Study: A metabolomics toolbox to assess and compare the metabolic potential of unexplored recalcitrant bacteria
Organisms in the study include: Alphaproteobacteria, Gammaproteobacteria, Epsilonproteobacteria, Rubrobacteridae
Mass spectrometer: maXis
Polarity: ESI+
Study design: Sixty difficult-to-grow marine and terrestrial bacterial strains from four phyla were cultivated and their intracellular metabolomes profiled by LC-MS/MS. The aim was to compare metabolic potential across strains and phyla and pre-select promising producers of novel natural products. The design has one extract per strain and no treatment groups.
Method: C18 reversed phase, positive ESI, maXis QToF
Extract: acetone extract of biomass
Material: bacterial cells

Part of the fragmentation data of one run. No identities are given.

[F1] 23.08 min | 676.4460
634.4084 (7)
673.9518 (5)
674.4546 (4)
676.4455 (100)

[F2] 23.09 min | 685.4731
120.0035 (7)
298.2119 (4)
413.2388 (3)
655.4636 (29)
656.4667 (15)
657.4671 (3)
685.4738 (100)

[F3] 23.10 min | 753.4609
120.0032 (9)
413.2403 (7)
655.4642 (11)
656.4632 (5)
685.4738 (100)
686.4772 (41)
687.4799 (9)
707.4589 (9)
751.4894 (5)

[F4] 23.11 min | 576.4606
334.2366 (3)
576.4609 (100)

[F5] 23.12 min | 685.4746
120.0033 (8)
298.2108 (3)
413.2387 (4)
655.4622 (28)
656.4666 (10)
685.4724 (100)

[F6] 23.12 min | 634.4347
226.9513 (5)
394.1990 (5)
634.4305 (100)

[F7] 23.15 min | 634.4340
226.9513 (4)
632.4211 (4)
634.4310 (100)

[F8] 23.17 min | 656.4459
654.9311 (4)
656.4459 (100)

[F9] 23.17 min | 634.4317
90.9771 (5)
226.9522 (11)
394.1991 (5)
634.4300 (100)

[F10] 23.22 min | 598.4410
356.2178 (14)
596.3842 (3)
598.4416 (100)

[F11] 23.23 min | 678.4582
676.4554 (5)
678.4592 (100)

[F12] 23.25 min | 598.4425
356.2183 (11)
357.2217 (3)
598.4432 (100)

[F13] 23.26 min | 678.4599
676.4521 (4)
678.4609 (100)

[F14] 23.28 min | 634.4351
90.9770 (3)
226.9522 (7)
394.1994 (2)
634.4328 (100)

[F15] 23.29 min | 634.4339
90.9772 (2)
226.9521 (6)
362.9284 (1)
394.1999 (2)
634.4336 (100)

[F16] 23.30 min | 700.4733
90.9772 (4)
226.9523 (8)
394.2005 (5)
420.2154 (12)
634.4087 (40)
635.4100 (12)
700.4730 (100)

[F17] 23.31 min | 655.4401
654.4333 (3)
655.4395 (100)

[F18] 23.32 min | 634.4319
90.9761 (1)
226.9522 (7)
634.4337 (100)

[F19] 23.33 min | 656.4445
655.4406 (55)
655.9432 (49)
656.4481 (100)

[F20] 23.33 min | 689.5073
655.4399 (14)
655.9407 (10)
656.4474 (28)
656.9497 (20)
657.4499 (5)
686.9655 (4)
687.4696 (7)
687.9690 (7)
689.5079 (100)

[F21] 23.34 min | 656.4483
655.4401 (36)
655.9422 (30)
656.4476 (100)

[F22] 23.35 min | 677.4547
676.4532 (5)
677.4530 (100)
677.9544 (87)

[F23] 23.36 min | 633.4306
90.9767 (6)
226.9519 (21)
362.9257 (4)
394.2013 (4)
633.4265 (100)

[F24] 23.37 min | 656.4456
655.4399 (45)
655.9422 (34)
656.4474 (100)

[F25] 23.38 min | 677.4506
676.4533 (5)
677.4534 (100)

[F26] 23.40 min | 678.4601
676.4527 (1)
678.4596 (100)

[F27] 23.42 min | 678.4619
676.4564 (2)
678.4600 (100)

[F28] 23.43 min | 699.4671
226.9526 (4)
420.2165 (6)
634.4099 (19)
635.4116 (3)
699.4667 (100)

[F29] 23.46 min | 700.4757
90.9773 (2)
226.9518 (5)
362.9263 (3)
394.2017 (2)
420.2172 (8)
634.4086 (23)
635.4123 (5)
700.4730 (100)

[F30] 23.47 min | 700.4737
90.9765 (3)
120.0034 (3)
226.9525 (5)
362.9245 (3)
394.1999 (2)
420.2158 (4)
427.2545 (2)
634.4092 (16)
635.4122 (4)
669.4811 (2)
670.4814 (2)
700.4727 (100)
